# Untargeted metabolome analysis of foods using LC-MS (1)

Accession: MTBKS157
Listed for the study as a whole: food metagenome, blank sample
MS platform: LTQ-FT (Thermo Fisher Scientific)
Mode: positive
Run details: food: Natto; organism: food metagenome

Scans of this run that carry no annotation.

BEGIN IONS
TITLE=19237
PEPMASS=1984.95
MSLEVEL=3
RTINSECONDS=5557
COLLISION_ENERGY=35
1738.6626 6
1751.4602 3
1817.9570 10
1844.5933 2
1886.2935 2
1897.1997 13
1925.0923 2
1930.1831 4
1930.8684 16
1934.6248 3
1936.9087 4
1940.4138 14
1944.5076 17
1947.6448 3
1951.3621 4
1953.4070 2
1957.4485 8
1959.2512 6
1960.7109 3
1964.6331 2
1966.3899 5
1967.7046 100
1969.1238 2
1971.0374 4
1972.9634 4
1980.7000 2
1981.4458 4
1982.1631 2
END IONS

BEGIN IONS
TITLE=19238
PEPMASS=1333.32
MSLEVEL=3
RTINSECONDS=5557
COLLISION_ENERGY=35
1050.2379 100
END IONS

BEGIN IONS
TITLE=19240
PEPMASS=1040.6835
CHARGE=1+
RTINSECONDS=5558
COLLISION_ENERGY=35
469.2942 11
471.5028 9
480.4198 8
520.4956 16
552.2951 11
553.4309 8
584.3569 28
585.2229 29
586.2957 16
665.2683 11
666.2047 17
667.6770 12
680.6731 9
681.3922 17
684.5344 13
685.5634 32
686.3925 27
687.5574 11
814.8999 20
815.6964 10
816.5182 16
908.6365 12
925.5947 16
1001.6115 12
1003.8053 17
1004.6536 14
1022.0028 100
1022.8539 55
END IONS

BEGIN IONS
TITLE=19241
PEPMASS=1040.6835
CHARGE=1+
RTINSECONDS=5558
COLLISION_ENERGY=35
329.2974 14
356.2183 23
414.0397 23
437.2905 15
439.1657 20
540.2499 16
553.3295 17
564.0726 15
568.5473 31
585.6016 35
679.9781 14
686.6270 86
687.5247 14
690.6012 16
725.3506 20
781.3464 30
797.2325 17
817.6475 19
840.9667 15
843.6112 16
909.3051 17
928.7589 22
961.6837 20
996.6572 15
997.8669 22
1006.4729 34
1022.7914 45
1023.8671 100
END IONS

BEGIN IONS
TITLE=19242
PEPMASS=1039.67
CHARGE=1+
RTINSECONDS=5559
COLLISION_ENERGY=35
360.1312 10
409.4676 7
437.0043 8
442.9467 7
448.9920 9
469.4342 8
470.4833 11
584.5873 24
585.3873 53
663.5466 12
665.2861 15
666.3334 31
680.0247 12
684.4757 7
685.3730 16
686.5795 49
688.7379 7
791.0713 11
795.3857 16
797.6381 7
815.6023 58
823.5953 12
908.7980 9
922.4862 7
950.7764 11
968.9049 12
1003.7598 27
1021.6060 100
END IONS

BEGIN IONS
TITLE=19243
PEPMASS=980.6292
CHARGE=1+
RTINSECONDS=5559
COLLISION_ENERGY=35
314.1496 2
342.2849 1
409.2107 2
427.2527 3
441.2496 9
522.2740 4
536.3080 4
540.3156 8
554.4136 6
621.3790 6
637.2181 1
639.3107 9
649.4455 2
667.5132 11
685.3990 100
718.4370 4
736.4042 8
752.4120 9
754.4849 3
768.4700 2
803.5693 2
821.4199 10
831.4290 5
849.5142 20
867.5460 14
944.4882 3
952.5942 3
962.5466 50
END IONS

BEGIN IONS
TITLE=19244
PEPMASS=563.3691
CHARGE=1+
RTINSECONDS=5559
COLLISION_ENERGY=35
182.0417 6
354.0386 2
382.2125 100
544.4653 1
545.3430 2
END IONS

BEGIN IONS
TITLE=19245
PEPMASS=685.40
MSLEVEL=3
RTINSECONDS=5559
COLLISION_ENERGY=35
226.9835 12
229.2510 2
281.2823 2
296.6071 6
328.2059 7
342.1308 15
360.2635 3
394.6505 4
395.2716 19
409.2759 2
413.3652 8
423.0872 33
437.2670 3
441.2504 100
453.2251 2
455.1887 18
459.3194 13
465.2731 3
481.1356 2
508.1600 16
509.1500 6
526.3828 15
536.3796 20
549.9779 4
554.4068 49
572.3454 6
649.3692 8
667.4606 33
END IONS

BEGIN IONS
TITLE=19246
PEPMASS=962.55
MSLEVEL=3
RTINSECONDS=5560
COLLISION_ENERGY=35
269.3238 12
409.1979 16
476.6523 10
504.0918 37
554.6592 12
575.4124 16
603.5838 36
620.4844 17
638.2259 15
667.5125 100
700.3986 8
718.3640 38
734.5145 12
748.4803 14
761.0992 8
778.5596 12
803.6772 77
831.5220 96
834.0192 11
846.5947 14
849.5981 46
875.9487 6
877.2453 11
900.8114 7
917.7716 22
934.6537 14
944.2753 17
944.9067 16
END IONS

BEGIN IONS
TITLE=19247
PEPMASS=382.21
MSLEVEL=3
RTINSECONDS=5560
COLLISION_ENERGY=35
270.2006 2
353.5556 13
354.2042 100
END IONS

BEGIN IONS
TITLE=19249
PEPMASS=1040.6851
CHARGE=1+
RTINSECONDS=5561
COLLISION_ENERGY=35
438.2218 9
441.5403 10
449.4952 8
471.2885 8
502.4219 11
520.4644 8
580.7561 13
584.5950 31
585.6943 8
600.1927 9
663.3941 8
666.0844 16
667.3972 11
681.3998 17
686.5623 58
687.5629 30
713.5544 9
780.2668 17
811.4036 20
873.3433 8
910.5344 10
923.7639 12
966.4650 16
972.3118 19
1003.3214 11
1004.6637 14
1021.6600 24
1022.5789 100
END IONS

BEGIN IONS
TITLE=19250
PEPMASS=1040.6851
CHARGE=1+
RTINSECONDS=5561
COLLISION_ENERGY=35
437.2826 15
457.7137 28
468.4300 41
470.3703 16
521.5327 9
546.1062 11
554.4272 12
566.0916 30
582.5271 10
666.3326 29
681.3795 14
686.3943 34
687.5772 27
696.0460 8
701.7257 12
778.3090 19
779.7362 13
797.2223 21
798.8284 16
812.0928 9
813.5486 17
816.8489 15
882.5641 12
912.3584 17
915.3987 13
1005.7611 34
1023.2263 100
1023.9354 72
END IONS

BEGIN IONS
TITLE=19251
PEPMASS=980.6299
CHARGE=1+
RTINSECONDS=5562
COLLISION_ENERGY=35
395.2570 3
409.1885 2
427.2628 3
441.3591 9
508.2127 2
522.3070 3
536.2344 3
540.2526 9
554.4373 7
572.4317 2
603.3092 3
621.3875 6
639.4193 11
667.5801 8
685.4286 100
736.4271 7
750.3696 3
752.5360 5
803.4611 2
821.4831 9
831.3896 4
849.4552 14
865.5338 2
867.5442 18
944.5168 3
952.6462 3
962.0674 5
962.6892 45
END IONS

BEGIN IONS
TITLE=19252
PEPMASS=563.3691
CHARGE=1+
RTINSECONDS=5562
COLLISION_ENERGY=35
182.1116 4
354.1359 1
382.1952 100
544.3732 1
545.4601 2
END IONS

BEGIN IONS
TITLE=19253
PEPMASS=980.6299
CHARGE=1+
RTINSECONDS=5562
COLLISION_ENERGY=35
423.0841 2
427.2114 3
441.3892 7
522.2998 4
536.2454 4
540.2026 8
554.3711 8
621.4158 4
639.4055 8
667.4622 8
685.4188 100
686.4996 16
736.3575 5
750.5132 2
752.4675 6
753.4789 2
754.3970 3
821.4352 11
822.4529 3
831.2736 3
849.3917 17
850.6028 3
867.4009 16
868.5659 4
944.4979 2
952.5320 3
962.5596 47
963.5192 13
END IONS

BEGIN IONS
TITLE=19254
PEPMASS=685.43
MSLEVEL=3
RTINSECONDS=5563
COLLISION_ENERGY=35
199.0220 3
226.9798 6
228.4936 4
281.3419 6
295.6369 6
324.2529 4
326.1652 4
328.2217 9
341.9964 12
360.1598 7
395.1440 17
396.0812 4
413.2345 5
423.0236 23
437.0363 8
441.3339 100
455.1611 16
459.2220 11
508.1996 22
509.2123 6
526.5399 10
536.3216 19
554.3864 53
568.3808 8
572.3254 6
622.3349 6
649.3907 8
667.5148 34
END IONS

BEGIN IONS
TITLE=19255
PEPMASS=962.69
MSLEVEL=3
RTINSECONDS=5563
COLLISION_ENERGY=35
277.7897 6
342.3969 5
363.5355 8
437.3196 13
441.4570 8
504.1826 11
522.2769 16
554.4636 16
603.1474 46
620.4475 5
621.4069 21
667.5883 100
673.5071 5
718.2664 48
733.3828 9
734.3906 33
786.5160 6
803.4412 31
831.4817 35
845.9080 6
846.5692 7
849.5153 48
850.1541 10
875.4615 5
918.7690 5
934.3190 6
935.0378 7
944.6407 83
END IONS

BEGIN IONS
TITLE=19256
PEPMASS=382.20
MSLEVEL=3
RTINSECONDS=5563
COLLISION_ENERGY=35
353.5661 10
354.2061 100
END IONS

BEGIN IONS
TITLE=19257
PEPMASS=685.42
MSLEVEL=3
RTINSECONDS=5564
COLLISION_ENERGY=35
199.2133 4
226.9331 11
229.0396 6
281.2254 6
296.2760 4
326.0815 9
328.2736 17
342.0747 15
360.1914 5
395.2410 31
413.4058 4
423.1487 34
437.1304 6
439.2656 5
441.3197 100
455.3135 23
459.3680 11
491.2357 5
508.1012 25
509.3541 12
526.4167 16
536.3708 36
554.3242 62
568.5064 8
572.4264 9
622.3661 5
649.3273 8
667.4866 27
END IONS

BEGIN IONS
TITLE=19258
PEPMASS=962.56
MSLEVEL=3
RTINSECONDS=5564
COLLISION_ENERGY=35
395.5606 5
459.2916 7
504.1968 15
522.3843 13
554.3572 17
603.4656 14
620.5552 11
621.4258 16
635.2491 6
639.4038 5
667.5942 100
690.2163 7
718.4084 22
733.7787 6
734.5264 20
736.4994 9
803.0980 8
803.7543 17
804.6857 6
817.4078 9
821.5004 16
830.8351 5
831.4369 23
849.3376 31
849.9406 5
875.6395 8
934.8860 9
944.5244 23
END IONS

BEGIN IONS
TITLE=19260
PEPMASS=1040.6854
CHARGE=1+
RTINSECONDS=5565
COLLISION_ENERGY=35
336.1434 3
350.2548 5
441.0917 5
468.9823 4
550.6199 3
554.4580 3
582.3309 25
585.4058 4
663.5518 4
681.3617 71
682.2914 14
685.4610 100
686.6208 18
687.4338 9
780.3683 4
781.4243 3
796.2563 7
905.5566 4
909.1953 18
909.8175 15
910.4775 8
938.2374 3
976.8203 3
997.7523 4
1005.9365 7
1011.1191 3
1022.6577 32
1023.6387 40
END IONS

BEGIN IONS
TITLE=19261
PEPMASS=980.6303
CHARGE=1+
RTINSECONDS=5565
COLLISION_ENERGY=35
409.2990 2
423.2037 2
427.1086 4
441.3417 8
508.2531 4
522.2313 4
536.3185 3
540.2250 9
554.3148 6
570.5290 2
572.3973 2
621.3885 4
639.3834 9
649.3505 2
653.3742 2
667.5189 9
685.4449 100
736.4461 3
752.3972 8
754.7024 2
803.3809 2
821.5638 10
831.4138 4
849.4421 17
867.5459 17
944.4587 3
952.6338 3
962.6143 45
END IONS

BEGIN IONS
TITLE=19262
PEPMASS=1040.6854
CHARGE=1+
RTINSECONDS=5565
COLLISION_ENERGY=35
358.4155 8
377.7245 9
475.0417 31
489.5567 9
550.2368 12
556.5137 10
602.5519 13
655.4940 13
682.9135 21
715.5862 20
719.2814 72
719.9075 11
773.6756 8
779.9138 17
796.3513 18
798.5861 34
852.3414 9
864.8854 10
883.6210 34
908.4923 19
910.7375 10
925.6111 18
929.6343 22
955.5701 29
978.5154 38
983.8259 12
1006.4646 32
1024.5872 100
END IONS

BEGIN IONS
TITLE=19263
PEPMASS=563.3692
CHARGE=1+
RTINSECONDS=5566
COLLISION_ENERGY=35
182.0832 5
353.9865 2
382.2961 100
527.0241 1
545.3115 1
555.1607 1
END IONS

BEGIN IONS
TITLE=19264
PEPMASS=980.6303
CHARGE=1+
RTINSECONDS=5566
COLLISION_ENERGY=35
427.2089 4
441.3300 9
522.2263 5
536.3389 5
540.3641 8
541.4065 4
554.3739 9
555.4989 4
621.2717 6
639.2617 11
640.3364 7
667.4577 9
668.6044 4
685.4536 100
686.5750 65
736.3036 6
753.4846 6
754.4922 4
804.3043 4
821.4968 10
822.3606 7
849.4216 14
850.4772 13
867.5486 17
868.4448 10
953.5046 4
962.5487 35
963.5945 36
END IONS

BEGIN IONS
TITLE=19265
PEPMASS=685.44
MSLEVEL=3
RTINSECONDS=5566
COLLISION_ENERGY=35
226.9701 12
228.9833 3
245.1664 3
324.1185 3
324.9615 4
325.9769 7
328.1414 8
342.0797 8
360.1290 5
395.3536 16
413.2829 5
423.0628 18
437.2930 3
441.2549 100
455.1902 11
459.1686 8
491.1047 3
507.4891 3
508.1983 17
509.3796 3
526.4023 12
536.2759 23
550.2211 3
554.4458 58
568.3602 7
572.3007 3
649.4444 8
667.4622 30
END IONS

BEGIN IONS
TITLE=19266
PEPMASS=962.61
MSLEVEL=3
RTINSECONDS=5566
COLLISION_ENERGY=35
504.0967 25
508.2924 3
522.0501 15
537.3665 4
554.3375 12
602.9984 23
603.6026 17
621.2548 9
637.5446 5
649.5700 6
667.5482 100
718.2029 20
718.8752 6
732.6674 8
734.4426 21
803.3892 27
813.1540 4
821.5833 9
828.5767 3
831.4536 46
847.6002 11
849.5431 31
875.5486 10
916.7108 4
917.5612 6
934.4908 9
944.5607 42
945.4597 6
END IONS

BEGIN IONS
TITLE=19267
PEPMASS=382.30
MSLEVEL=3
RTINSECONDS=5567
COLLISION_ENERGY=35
270.2879 2
354.2066 100
END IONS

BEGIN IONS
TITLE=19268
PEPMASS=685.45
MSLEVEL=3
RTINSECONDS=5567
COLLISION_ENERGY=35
227.1190 10
229.1654 7
253.1102 3
281.1776 4
295.8970 2
324.1947 6
326.1522 5
328.2114 9
342.1146 12
360.1759 7
395.2671 33
396.4705 4
409.4082 3
423.1237 29
441.3028 100
455.3253 27
459.3165 15
508.3022 23
509.3050 10
526.4949 19
536.3117 18
550.3233 7
554.3887 63
568.3405 8
572.5614 7
622.3780 5
639.4955 9
667.4247 23
END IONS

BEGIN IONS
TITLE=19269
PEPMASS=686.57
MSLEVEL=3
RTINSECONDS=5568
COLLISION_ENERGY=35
297.0562 17
324.2100 10
325.1627 11
327.1785 10
328.0933 14
360.2889 12
361.1976 9
395.0651 7
414.3765 14
424.2285 21
438.2437 12
441.3911 73
442.4056 100
455.9516 13
459.3348 18
467.2118 9
508.1684 7
509.1415 25
527.5848 20
536.4214 19
537.4877 50
551.1107 8
554.1105 13
555.2745 46
569.3804 15
573.3766 21
605.4776 8
668.6528 23
END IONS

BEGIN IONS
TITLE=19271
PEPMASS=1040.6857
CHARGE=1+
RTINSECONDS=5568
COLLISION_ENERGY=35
470.2607 8
475.0425 7
556.2225 18
559.2917 12
586.4041 21
631.3905 20
682.3250 8
683.9152 22
685.5345 12
686.7782 28
687.5894 7
696.1019 10
714.6411 18
719.1806 41
719.8027 23
780.9305 17
813.5045 10
844.5669 18
911.5444 38
929.4822 17
960.7444 10
978.8978 11
982.1775 18
996.3153 30
1006.6390 11
1024.5782 100
1025.2916 30
1025.9116 9
END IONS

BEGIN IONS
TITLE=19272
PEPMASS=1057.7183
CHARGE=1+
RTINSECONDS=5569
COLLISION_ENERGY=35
429.8497 40
597.8083 20
598.9749 13
617.2809 15
621.5826 17
651.4133 13
689.5745 18
701.3775 17
716.7573 15
719.5288 27
720.6221 98
730.7037 29
765.3993 16
811.1147 31
814.6078 83
828.4080 18
831.2001 16
862.6899 26
924.8417 31
926.4731 85
942.4962 33
943.2231 28
944.3674 28
945.9399 42
975.6311 22
986.5149 13
993.6753 100
1039.4679 42
END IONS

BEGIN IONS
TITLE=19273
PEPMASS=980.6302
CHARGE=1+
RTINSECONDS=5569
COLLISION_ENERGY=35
409.2274 3
427.1946 4
441.2459 8
508.2389 3
522.2297 4
536.2886 5
540.3143 10
554.3820 9
621.2321 6
639.3748 9
667.5228 9
685.4723 100
686.4550 26
736.3992 7
752.4623 7
753.6589 3
754.5099 3
821.4231 13
822.5029 4
831.4742 4
849.4783 18
850.5521 6
867.5212 15
868.5624 4
944.5563 3
952.5573 3
962.5588 43
963.5471 19
END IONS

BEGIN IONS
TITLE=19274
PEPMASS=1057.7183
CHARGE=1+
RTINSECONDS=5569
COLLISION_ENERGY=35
383.3489 10
478.2388 12
481.4897 17
548.5860 9
671.7162 15
693.6348 10
707.5151 50
716.6008 10
720.6597 18
721.5121 70
733.2911 12
742.4735 20
796.3165 26
806.8662 13
814.5853 45
829.4314 13
830.4130 16
861.7548 11
863.4723 10
944.9159 9
945.6000 46
976.8962 16
994.6917 27
1013.1707 18
1014.5195 9
1030.5879 50
1040.6802 100
1042.1230 14
END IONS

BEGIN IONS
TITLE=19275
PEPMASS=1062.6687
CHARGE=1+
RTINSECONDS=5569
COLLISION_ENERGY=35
391.3167 2
463.3618 12
481.4626 2
594.4258 9
675.6198 1
703.5109 1
707.6019 72
720.5558 2
746.6031 8
818.5604 100
836.7179 3
860.5809 1
878.6112 4
931.6342 2
949.6506 32
1026.6736 2
1044.1969 2
1044.8765 7
END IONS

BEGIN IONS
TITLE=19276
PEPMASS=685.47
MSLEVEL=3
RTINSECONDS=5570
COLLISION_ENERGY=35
226.9609 10
281.4491 6
295.9085 7
314.4645 6
326.1770 12
341.7683 8
342.3853 9
360.2993 17
395.3093 44
413.2784 9
422.9554 31
423.5616 24
436.9534 6
441.3180 100
455.1671 25
459.4280 15
508.0258 28
509.1953 13
526.3862 15
536.2953 25
550.2012 10
552.5500 11
554.2112 70
568.2888 12
572.4630 4
622.4048 7
639.8416 14
667.4136 27
END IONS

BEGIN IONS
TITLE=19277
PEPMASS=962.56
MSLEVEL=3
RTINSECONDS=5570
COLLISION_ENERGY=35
290.8177 6
360.2260 8
476.2112 15
504.1004 30
603.3929 24
620.2870 9
667.3657 100
690.3671 7
714.4160 11
718.3709 25
732.1660 30
733.2256 12
734.5457 10
750.7929 23
776.5212 7
803.5464 42
818.4058 13
821.5308 9
831.5517 66
844.8704 9
845.8900 22
846.7856 6
847.8193 17
849.3234 72
863.7635 9
877.2370 7
916.6013 21
944.4897 62
END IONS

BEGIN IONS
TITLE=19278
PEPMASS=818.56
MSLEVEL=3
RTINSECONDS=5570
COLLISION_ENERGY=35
320.3768 2
365.2994 3
375.5404 2
391.3788 21
393.4658 1
463.3236 54
562.3759 2
592.4583 3
634.4434 3
657.6028 3
675.5810 11
685.3377 1
702.7059 4
703.6819 1
720.6592 11
721.5938 2
730.7102 6
746.7150 100
774.6428 6
800.6957 2
END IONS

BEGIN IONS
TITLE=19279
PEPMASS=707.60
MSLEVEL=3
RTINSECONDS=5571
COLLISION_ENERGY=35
320.0454 2
374.5763 3
391.4556 21
463.4101 100
481.3525 8
576.4863 4
585.4616 3
594.5099 80
621.2592 2
672.9321 2
689.6452 1
690.3464 2
END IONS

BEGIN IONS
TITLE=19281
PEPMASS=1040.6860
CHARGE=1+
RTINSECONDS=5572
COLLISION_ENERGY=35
327.7950 18
354.1442 7
467.5216 10
470.3786 8
503.4515 6
537.7201 13
588.0724 11
665.6561 16
669.4905 8
682.5754 6
683.5215 15
685.6710 27
686.4437 26
705.6757 18
719.8366 11
814.3220 10
854.6058 8
877.7864 7
893.5754 23
911.3646 27
929.4132 10
950.5675 6
974.0309 8
978.7144 17
996.8743 14
1006.4298 7
1024.5502 100
1025.4229 13
END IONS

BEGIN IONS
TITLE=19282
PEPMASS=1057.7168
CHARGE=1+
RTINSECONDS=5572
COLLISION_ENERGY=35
321.0032 9
463.7081 12
540.5428 17
583.3114 8
589.0994 14
641.0990 10
655.3867 14
697.1407 13
701.5026 20
702.1185 10
705.5508 9
714.1617 10
719.5671 28
720.4796 68
779.5129 16
826.1198 14
829.6511 20
862.7249 13
892.4868 10
910.8965 14
926.4366 27
944.5940 28
945.7300 19
975.4890 12
993.6254 49
995.7914 20
1021.5374 18
1039.5339 100
END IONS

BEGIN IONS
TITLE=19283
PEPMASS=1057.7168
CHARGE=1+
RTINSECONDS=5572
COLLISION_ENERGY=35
397.9473 67
475.6979 40
477.2496 79
550.4783 44
576.2114 9
600.4052 38
608.5200 12
645.9661 36
672.5375 36
707.6284 14
719.4924 24
720.7916 29
796.5496 42
814.5479 92
828.9652 48
944.9182 26
945.6449 33
985.6593 44
1040.6599 100
END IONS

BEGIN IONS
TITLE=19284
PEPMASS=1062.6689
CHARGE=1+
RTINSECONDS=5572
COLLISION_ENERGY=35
391.3894 2
463.3495 12
481.4376 2
594.4518 10
707.5237 72
720.6161 2
746.6013 7
818.5327 100
836.6226 4
878.5813 3
931.5822 2
949.6342 32
1044.2983 2
1044.9139 9
END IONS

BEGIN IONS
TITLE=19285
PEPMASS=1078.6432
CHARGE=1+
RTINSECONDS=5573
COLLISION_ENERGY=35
479.2558 7
610.3981 4
650.3665 1
707.5916 1
708.5817 2
723.4576 52
736.6100 2
762.5352 5
832.6006 1
834.4893 100
876.6027 2
894.5630 7
947.6169 3
965.6349 23
1014.7328 6
1042.6907 2
1060.1884 2
1060.8389 11
END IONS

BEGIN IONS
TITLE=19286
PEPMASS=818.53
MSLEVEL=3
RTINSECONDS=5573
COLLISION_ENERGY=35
320.0112 3
365.2834 2
375.2271 4
378.5516 1
391.4522 23
463.3625 67
481.5451 2
491.0935 1
574.4922 1
592.3441 2
657.4467 3
675.7237 3
685.3839 1
702.6097 2
703.5566 1
705.4984 2
720.7869 10
730.6933 6
746.6836 100
774.4629 4
790.5643 1
800.7319 6
END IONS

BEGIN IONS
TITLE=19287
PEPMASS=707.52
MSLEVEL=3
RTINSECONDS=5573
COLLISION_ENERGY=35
365.3851 5
378.3079 1
391.4478 18
463.2963 100
481.4407 10
548.2971 2
576.3766 1
594.5417 94
661.1295 1
672.8005 1
END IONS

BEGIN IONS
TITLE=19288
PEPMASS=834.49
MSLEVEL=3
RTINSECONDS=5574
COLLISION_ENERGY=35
381.4424 2
391.2258 1
392.3478 3
407.2440 7
463.3438 2
464.4713 2
479.3596 33
497.6896 3
562.2889 1
564.2259 1
601.4578 1
632.5552 1
650.3553 6
690.3151 1
691.6823 2
701.6485 1
718.7274 3
736.5106 13
746.0056 4
746.6790 8
748.1938 2
762.6107 100
788.5906 2
790.6584 9
806.5218 3
807.5176 1
816.3550 3
END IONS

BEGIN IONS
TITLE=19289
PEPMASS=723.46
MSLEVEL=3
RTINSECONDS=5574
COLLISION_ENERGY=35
281.2412 1
450.1403 2
479.2729 100
497.5633 7
503.4573 2
559.0749 4
580.5353 2
592.1502 1
610.4980 85
END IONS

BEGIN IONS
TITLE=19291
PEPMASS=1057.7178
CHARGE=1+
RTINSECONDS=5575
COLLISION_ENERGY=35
525.4855 23
582.6062 8
606.1162 8
617.3193 16
637.8270 18
638.6494 10
665.4969 10
683.6219 9
697.1832 8
701.8343 15
705.5677 10
706.1846 11
707.3025 18
719.4611 24
720.6237 95
760.2218 10
779.4850 18
809.2256 12
813.2377 17
814.6906 7
829.6566 10
872.2155 10
926.6415 45
944.4128 12
993.5115 89
1007.6169 7
1029.3889 22
1039.6106 100
END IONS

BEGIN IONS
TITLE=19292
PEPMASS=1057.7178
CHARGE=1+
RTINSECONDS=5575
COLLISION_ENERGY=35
339.0053 10
374.2661 12
487.5757 10
523.8789 8
594.5302 12
657.2253 13
703.5181 26
707.3926 16
715.7799 13
717.2910 11
720.3602 33
721.5417 53
751.1637 16
814.6150 88
815.5385 25
830.7692 9
860.4886 11
861.6069 10
865.9268 10
899.6990 12
941.4259 22
945.9717 8
976.5358 16
986.6809 32
994.2301 31
1022.5088 14
1030.0507 14
1040.5815 100
END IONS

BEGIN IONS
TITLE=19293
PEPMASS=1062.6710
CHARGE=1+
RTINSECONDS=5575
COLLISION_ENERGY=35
391.2655 2
463.2818 12
481.3600 2
593.9659 1
594.5696 8
634.4645 2
707.6382 74
720.6548 2
746.5911 10
765.5405 1
800.4449 1
818.5403 100
836.5909 3
878.6445 4
931.6702 3
949.6394 28
1026.9091 1
1044.7864 10
END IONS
